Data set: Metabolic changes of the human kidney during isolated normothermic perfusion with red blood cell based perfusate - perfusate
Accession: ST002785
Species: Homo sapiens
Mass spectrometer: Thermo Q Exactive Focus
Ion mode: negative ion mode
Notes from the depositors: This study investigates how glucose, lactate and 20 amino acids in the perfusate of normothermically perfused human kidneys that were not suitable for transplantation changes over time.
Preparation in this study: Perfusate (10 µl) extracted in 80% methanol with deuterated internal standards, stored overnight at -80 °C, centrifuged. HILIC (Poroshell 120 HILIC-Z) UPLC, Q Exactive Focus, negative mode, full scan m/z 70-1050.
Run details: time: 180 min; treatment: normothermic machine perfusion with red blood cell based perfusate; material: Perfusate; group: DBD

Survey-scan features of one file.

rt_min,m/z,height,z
11.45,159.077,4.4e4,-
11.45,96.977,3.5e4,-
11.46,303.083,7.9e4,-
11.46,210.991,5.4e4,-
11.46,173.072,4.1e4,-
11.46,125.024,2.8e4,-
11.47,147.946,3.2e4,-
11.48,311.086,6.4e4,-
11.48,159.077,3.4e4,-
11.48,601.138,1.8e5,1
11.48,271.093,1.5e5,-
11.48,158.993,1.4e5,-
11.48,427.007,5.5e4,-
11.48,390.064,5.4e4,1
11.48,225.008,4.2e4,-
11.49,386.049,9.4e4,-
11.49,371.082,6.3e4,-
11.50,168.990,7.2e4,-
11.50,576.189,4.9e4,-
11.50,189.088,4.3e4,-
11.50,167.983,7.3e4,-
11.50,284.919,4.8e4,-
11.51,196.902,5.6e4,-
11.51,431.016,5.0e4,-
11.51,160.954,3.4e4,-
11.52,272.825,9.5e4,-
11.52,210.910,5.6e4,-
11.53,290.088,1.6e5,-
11.53,195.905,1.6e5,-
11.53,125.900,3.2e4,-
11.54,373.065,1.6e5,-
11.54,175.024,9.7e4,-
11.54,246.950,7.0e4,-
11.54,98.974,6.9e4,-
11.54,275.872,4.7e4,-
11.54,245.015,4.6e4,-
11.54,388.084,4.2e4,-
11.54,209.030,3.9e4,-
11.54,204.015,3.2e4,-
11.54,270.877,3.1e4,-
11.54,436.058,2.9e4,-
11.55,98.972,2.0e5,-
11.55,258.877,7.2e4,-
11.55,216.853,6.7e4,-
11.55,192.911,5.9e4,-
11.55,439.085,5.4e4,-
11.55,293.027,4.7e4,-
11.55,272.883,4.6e4,-
11.55,175.946,4.5e4,-
11.55,238.918,4.4e4,-
11.55,306.082,4.3e4,-
11.55,159.077,4.1e4,-
11.55,399.094,3.6e4,-
11.55,272.876,3.3e4,-
11.55,252.924,2.9e4,-
11.55,178.972,2.4e5,-
11.55,176.935,2.3e5,-
11.55,254.913,1.4e5,-
11.55,178.951,8.3e4,-
11.55,216.928,6.3e4,-
11.55,159.965,4.3e4,-
11.55,228.004,4.1e4,-
11.55,189.004,4.0e4,-
11.56,178.884,4.7e4,-
11.56,197.895,2.0e5,1
11.56,561.147,1.0e5,-
11.56,181.900,8.5e4,-
11.56,162.041,7.0e4,-
11.56,384.055,4.2e4,-
11.56,176.064,4.1e4,-
11.56,178.905,3.8e4,-
11.56,288.949,3.5e4,-
11.56,232.998,3.3e4,-
11.56,186.964,3.3e4,-
11.56,560.151,2.9e4,-
11.57,389.050,1.4e5,-
11.57,386.039,1.1e5,-
11.57,198.893,5.0e4,-
11.57,154.014,4.2e4,-
11.58,234.933,1.3e5,-
11.58,314.889,1.2e5,-
11.58,314.899,9.5e4,-
11.58,252.944,3.5e4,-
11.58,723.198,3.4e4,-
11.58,194.937,6.9e4,-
11.59,370.910,1.3e5,-
11.59,379.000,4.1e4,-
11.59,229.001,3.7e4,-
11.59,541.052,4.7e4,-
11.59,291.108,4.2e4,-
11.59,184.985,3.8e4,-
11.59,325.183,2.9e4,-
11.60,294.915,1.5e5,-
11.60,350.049,4.3e4,-
11.60,96.995,3.1e4,-
11.60,75.009,2.8e4,-
11.61,111.947,3.7e4,-
11.61,143.970,3.2e4,-
11.61,505.987,3.1e4,-
11.61,122.033,3.0e4,-
11.62,89.991,4.6e4,-
11.62,484.024,3.4e4,-
11.62,157.087,7.4e4,-
11.62,560.019,6.4e4,-
11.62,111.000,5.8e4,-
11.62,119.000,4.1e4,-
11.63,162.982,7.1e4,-
11.63,360.957,4.2e4,-
11.63,270.908,1.3e5,-
11.63,258.944,6.5e4,-
11.63,274.919,5.6e4,-
11.64,115.003,8.4e4,-
11.64,314.889,1.1e5,-
11.65,236.971,1.0e5,-
11.65,281.248,7.9e4,-
11.65,174.906,2.2e5,-
11.66,450.845,2.4e5,-
11.66,679.123,1.9e5,-
11.66,149.009,1.6e5,-
11.66,276.880,1.4e5,-
11.67,199.957,1.7e5,-
11.67,366.982,1.4e5,-
11.67,839.813,8.4e4,-
11.67,294.890,1.1e5,-
11.68,201.025,2.4e5,-
11.68,174.899,2.4e5,-
11.68,751.833,1.4e5,-
11.68,889.793,1.3e5,-
11.68,584.975,1.2e5,-
11.68,235.923,1.1e5,-
11.69,133.014,2.4e5,-
11.69,802.798,1.3e5,-
11.69,731.892,1.1e5,-
11.69,820.372,8.4e4,-
11.69,640.002,1.5e5,-
11.70,624.859,2.4e5,-
11.70,348.865,1.4e5,-
11.70,890.778,1.2e5,-
11.70,357.909,1.2e5,-
11.70,555.844,8.2e4,-
11.70,202.987,1.7e5,-
11.70,256.871,1.1e5,-
11.70,467.362,1.0e5,-
11.70,161.046,9.4e4,-
11.71,568.839,2.4e5,-
11.71,626.837,2.1e5,-
11.71,465.041,1.4e5,-
11.71,86.974,2.2e5,-
11.71,205.035,1.9e5,-
11.71,70.419,1.2e5,-
11.72,570.800,1.7e5,-
11.72,177.964,2.0e5,-
11.72,538.857,1.2e5,-
11.73,234.975,2.0e5,-
11.73,93.981,1.2e5,-
11.73,535.072,1.2e5,-
11.73,467.047,2.2e5,-
11.73,276.886,1.3e5,-
11.74,394.836,2.3e5,-
11.74,714.817,1.9e5,-
11.74,256.871,1.5e5,-
11.74,563.181,1.5e5,-
11.74,839.812,1.5e5,-
11.74,663.852,1.4e5,-
11.75,724.826,2.5e5,-
11.75,195.935,2.1e5,-
11.75,111.009,1.3e5,-
11.76,120.035,1.3e5,-
11.76,791.827,2.5e5,-
11.76,276.879,2.2e5,-
11.76,615.866,1.7e5,-
11.77,79.966,8.3e4,-
11.77,548.844,1.7e5,-
11.77,268.938,1.5e5,-
11.78,103.040,1.5e5,-
11.78,731.892,2.1e5,-
11.78,570.800,2.0e5,-
11.78,412.847,1.4e5,-
11.78,974.273,1.4e5,-
11.78,537.873,1.0e5,-
11.79,639.006,2.6e5,-
11.79,625.855,2.2e5,-
11.79,935.892,2.0e5,-
11.79,177.964,1.9e5,-
11.79,907.851,1.7e5,-
11.79,357.910,1.7e5,-
11.79,889.794,1.7e5,-
11.79,813.964,1.6e5,-
11.79,879.306,1.6e5,2
11.79,149.009,1.2e5,-
11.80,534.870,1.6e5,-
11.80,615.367,1.6e5,-
11.80,388.866,1.4e5,-
11.80,759.762,1.3e5,-
11.81,388.876,1.2e5,-
11.81,76.978,1.2e5,-
11.81,118.998,1.0e5,-
11.81,130.087,8.3e4,-
11.82,819.871,1.7e5,-
11.82,908.349,1.4e5,-
11.82,679.122,1.1e5,-
11.82,109.041,1.0e5,-
11.83,111.009,1.1e5,-
11.83,538.856,1.5e5,-
11.83,890.775,1.3e5,-
11.84,121.039,2.3e5,-
11.84,123.021,1.2e5,-
11.84,412.847,1.5e5,-
11.84,138.013,8.0e4,-
11.85,393.877,1.9e5,-
11.85,320.062,2.5e5,-
11.85,445.034,2.3e5,-
11.85,252.943,2.2e5,-
11.85,312.964,7.7e4,-
11.86,342.938,1.9e5,-
11.86,289.075,1.8e5,-
11.86,467.362,1.3e5,-
11.86,149.009,1.1e5,-
11.86,88.040,7.9e4,-
11.86,496.025,1.5e5,-
11.86,165.040,1.2e5,-
11.87,446.026,1.4e5,-
11.87,819.871,1.3e5,-
11.87,579.795,9.2e4,-
11.87,360.957,1.1e5,-
11.87,284.399,8.4e4,-
11.87,285.397,6.8e4,-
11.88,388.865,6.9e4,-
11.89,76.979,2.1e5,-
11.89,348.816,1.0e5,-
11.89,907.851,8.8e4,-
11.89,119.069,5.9e4,-
11.90,162.893,1.8e5,-
11.90,332.083,1.5e5,-
11.90,235.923,8.3e4,-
11.91,196.914,2.2e5,-
11.91,199.957,1.3e5,-
11.91,563.181,8.8e4,-
11.91,161.045,8.4e4,-
11.91,679.123,8.1e4,-
11.91,290.107,7.5e4,-
11.91,299.836,6.4e4,-
11.91,117.004,1.2e5,-
11.91,154.062,8.7e4,-
11.92,85.029,1.0e5,-
11.92,165.951,1.0e5,-
11.92,171.103,9.7e4,-
11.92,394.872,9.2e4,-
11.92,96.960,7.6e4,-
11.92,294.890,6.4e4,-
11.92,118.999,6.4e4,-
11.93,76.979,1.6e5,-
11.93,186.928,1.4e5,-
11.93,172.901,1.2e5,-
11.93,159.893,1.2e5,-
11.93,196.895,9.0e4,-
11.93,157.087,9.1e4,-
11.93,452.842,7.1e4,-
11.94,351.100,2.4e5,-
11.94,366.043,8.3e4,-
11.94,373.905,6.8e4,-
11.94,99.006,1.2e5,-
11.94,612.757,5.9e4,-
11.94,374.907,5.2e4,-
11.94,118.999,4.5e4,-
11.95,171.139,1.3e5,-
11.95,217.002,1.0e5,-
11.95,313.355,8.8e4,-
11.95,111.000,6.4e4,-
11.95,312.856,5.3e4,-
11.95,290.107,4.7e4,-
11.96,160.893,9.0e4,-
11.96,182.093,8.8e4,-
11.96,935.892,6.9e4,-
11.96,115.003,6.0e4,-
11.97,351.090,1.4e5,-
11.97,393.856,1.2e5,-
11.97,177.964,1.1e5,-
11.97,156.998,2.5e5,-
11.97,76.979,7.9e4,-
11.97,143.071,7.7e4,-
11.97,563.181,7.5e4,-
11.98,103.003,9.7e4,-
11.98,270.908,8.9e4,-
11.99,199.957,9.1e4,-
11.99,268.938,5.5e4,-
11.99,85.999,4.3e4,-
12.00,174.907,2.0e5,-
12.00,203.914,1.1e5,-
12.00,168.050,8.0e4,-
12.00,87.045,5.4e4,-
12.00,128.951,4.4e4,-
12.00,307.876,1.7e5,-
12.00,171.139,1.1e5,-
12.00,350.749,9.7e4,-
12.00,194.409,9.6e4,-
12.00,294.998,9.1e4,-
12.00,360.957,8.2e4,-
12.00,312.900,4.8e4,-
12.01,157.087,6.2e4,-
12.01,254.370,5.4e4,-
12.01,388.829,4.1e4,-
12.01,452.844,3.8e4,-
12.01,156.894,1.9e5,-
12.01,315.253,4.5e4,-
12.02,272.063,4.5e4,-
12.02,306.875,1.7e5,-
12.02,174.899,1.2e5,-
12.02,174.012,6.6e4,-
12.02,280.389,3.6e4,-
12.03,171.103,9.8e4,-
12.03,157.005,8.3e4,-
12.03,394.857,4.6e4,-
12.03,354.927,3.8e4,-
12.03,897.782,8.6e4,-
12.03,916.760,7.1e4,-
12.05,985.763,6.0e4,-
12.05,809.803,7.4e4,-
12.05,129.092,6.3e4,-
12.05,79.957,3.1e4,-
12.06,350.748,8.6e4,-
12.06,545.861,5.5e4,-
12.06,276.886,4.8e4,-
12.06,926.325,4.2e4,-
12.06,166.023,6.0e4,-
12.06,310.898,4.6e4,-
12.06,486.855,3.1e4,-
12.07,187.107,6.9e4,-
12.07,633.843,1.1e5,-
12.07,828.780,6.9e4,-
12.08,306.375,1.2e5,-
12.08,721.823,1.1e5,-
12.08,582.803,5.0e4,-
12.08,122.023,4.1e4,-
12.08,113.024,3.2e4,-
12.08,172.957,6.6e4,-
12.09,740.801,1.8e5,-
12.09,241.217,5.6e4,-
12.09,245.015,4.8e4,-
12.09,566.839,1.4e5,-
12.09,414.980,1.1e5,-
12.09,182.093,7.0e4,-
12.09,563.182,4.3e4,-
12.10,157.087,8.4e4,-
12.10,171.139,8.0e4,-
12.10,127.001,3.5e4,-
12.10,294.998,3.0e4,-
12.11,240.020,5.4e4,-
12.11,123.989,4.8e4,-
12.11,750.369,3.9e4,-
12.11,174.908,1.2e5,-
12.11,349.098,8.7e4,-
12.11,134.894,4.1e4,-
12.12,847.757,4.8e4,-
12.12,258.944,4.7e4,-
12.12,85.999,3.3e4,-
12.13,565.843,6.1e4,-
12.13,797.888,5.5e4,-
12.13,935.738,5.2e4,-
12.13,83.033,3.7e4,-
12.13,759.779,3.7e4,-
12.13,79.966,2.8e4,-
12.14,136.991,5.3e4,-
12.14,389.880,1.3e5,-
12.14,196.895,8.7e4,-
12.14,604.794,5.0e4,-
12.14,186.077,4.2e4,-
12.14,125.900,4.0e4,-
12.15,241.012,8.7e4,-
12.15,174.012,7.3e4,-
12.15,350.741,6.2e4,-
12.15,327.839,6.1e4,-
12.15,445.793,3.2e4,-
12.15,778.755,7.8e4,-
12.15,430.298,4.4e4,-
12.15,288.082,3.8e4,-
12.16,182.093,7.4e4,-
12.16,111.947,6.1e4,-
12.16,366.044,4.3e4,-
12.16,154.965,4.2e4,-
12.16,427.835,3.4e4,-
12.16,370.865,2.8e4,-
12.17,156.893,9.8e4,-
12.17,675.960,6.5e4,-
12.17,264.960,4.8e4,-
12.17,293.176,2.8e4,-
12.17,274.931,2.0e5,-
12.17,652.821,7.6e4,-
12.17,621.929,7.2e4,-
12.17,272.879,5.1e4,-
12.17,486.853,4.8e4,-
12.17,151.051,4.7e4,-
12.17,248.973,4.2e4,-
12.18,671.799,5.2e4,-
12.18,134.894,4.1e4,-
12.18,147.066,3.9e4,-
12.18,464.787,2.3e5,-
12.18,445.079,7.4e4,-
12.18,157.043,6.9e4,-
12.18,253.217,3.2e4,-
